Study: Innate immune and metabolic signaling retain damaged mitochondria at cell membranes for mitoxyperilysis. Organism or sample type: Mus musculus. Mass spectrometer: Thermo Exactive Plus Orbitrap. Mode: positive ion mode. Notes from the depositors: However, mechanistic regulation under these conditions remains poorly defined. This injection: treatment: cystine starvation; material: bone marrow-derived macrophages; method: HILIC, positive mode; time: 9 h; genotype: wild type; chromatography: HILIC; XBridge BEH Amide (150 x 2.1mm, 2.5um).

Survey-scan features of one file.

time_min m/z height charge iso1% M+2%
16.81 764.021 5.1e5 - - -
16.81 128.953 4.3e5 - - -
16.81 877.009 3.3e5 - - -
16.81 82.026 2.6e5 - - -
16.81 497.997 2.4e5 - - -
16.85 511.130 1.7e6 - - -
16.85 296.992 1.3e6 - - -
16.85 268.883 6.3e5 - - -
16.85 213.146 5.0e5 - - -
16.85 185.182 4.2e5 - - -
16.85 219.071 4.0e5 - - -
16.85 704.068 3.8e5 - - -
16.85 105.021 3.6e5 - - -
16.85 319.260 3.4e5 - - -
16.85 335.094 2.7e5 - - -
16.85 567.988 2.7e5 - - -
16.89 286.089 3.0e6 - - -
16.89 354.076 2.8e6 - - -
16.89 244.078 2.6e6 - - -
16.89 720.514 2.5e6 - - -
16.89 436.079 1.5e6 - - -
16.89 518.082 1.4e6 - - -
16.89 183.074 1.2e6 - - -
16.89 600.085 9.4e5 - - -
16.89 682.087 6.0e5 - - -
16.89 513.127 5.0e5 - - -
16.89 104.964 4.4e5 - - -
16.89 366.075 4.0e5 - - -
16.89 764.089 3.8e5 - - -
16.89 186.928 3.2e5 - - -
16.89 223.094 3.1e5 - - -
16.89 786.071 3.0e5 - - -
16.89 584.028 2.7e5 - - -
16.93 845.021 2.8e6 - - -
16.93 331.084 1.7e6 - - -
16.93 249.082 1.7e6 - - -
16.93 129.052 3.5e5 - - -
16.93 832.495 3.0e5 - - -
16.93 123.003 2.8e5 - - -
16.96 626.035 3.4e6 1 20 -
16.96 380.027 2.5e6 1 11 -
16.96 708.037 2.4e6 1 25 -
16.96 790.040 1.7e6 - - -
16.96 872.043 1.4e6 - - -
16.96 107.070 1.3e6 - - -
16.96 816.528 1.1e6 - - -
16.96 216.021 1.0e6 - - -
16.96 857.529 8.2e5 2 59 -
16.96 898.531 6.5e5 - - -
16.96 775.527 6.1e5 2 56 -
16.96 734.526 4.7e5 - - -
16.96 693.524 2.9e5 - - -
17.00 369.072 2.2e6 - - -
17.00 365.192 2.2e6 - - -
17.00 533.079 1.0e6 - - -
17.00 290.108 9.9e5 - - -
17.00 287.069 9.7e5 - - -
17.00 451.075 7.5e5 - - -
17.00 372.110 5.9e5 - - -
17.04 837.538 3.4e6 1 24 -
17.04 673.533 2.0e6 - - -
17.04 714.535 2.0e6 2 55 -
17.04 879.042 1.4e6 - - -
17.04 615.080 1.4e6 1 16 -
17.04 177.074 5.7e5 - - -
17.04 726.016 5.5e5 - - -
17.04 674.035 5.2e5 - - -
17.04 305.107 5.0e5 - - -
17.04 784.515 4.9e5 - - -
17.04 825.516 4.7e5 - - -
17.04 620.505 4.1e5 - - -
17.04 572.039 4.1e5 - - -
17.04 604.126 3.8e5 - - -
17.04 395.127 3.6e5 - - -
17.04 654.042 3.4e5 - - -
17.04 237.146 3.4e5 - - -
17.04 409.092 3.2e5 - - -
17.04 327.089 2.8e5 - - -
17.04 591.532 2.5e5 - - -
17.04 105.997 2.2e5 - - -
17.08 821.107 3.4e6 1 21 -
17.08 646.147 3.3e6 - - -
17.08 755.536 3.3e6 1 21 -
17.08 878.540 3.3e6 1 22 -
17.08 564.145 3.1e6 - - -
17.08 728.150 2.5e6 - - -
17.08 873.063 2.2e6 1 18 -
17.08 269.160 2.0e6 - - -
17.08 322.186 2.0e6 - - -
17.08 791.060 2.0e6 2 48 -
17.08 838.040 1.7e6 - - -
17.08 137.045 1.6e6 - - -
17.08 155.055 1.6e6 - - -
17.08 797.039 1.5e6 - - -
17.08 709.058 1.3e6 - - -
17.08 756.037 1.3e6 2 56 -
17.08 632.533 1.0e6 2 51 -
17.08 810.152 9.8e5 - - -
17.08 344.168 8.8e5 - - -
17.08 291.142 8.7e5 - - -
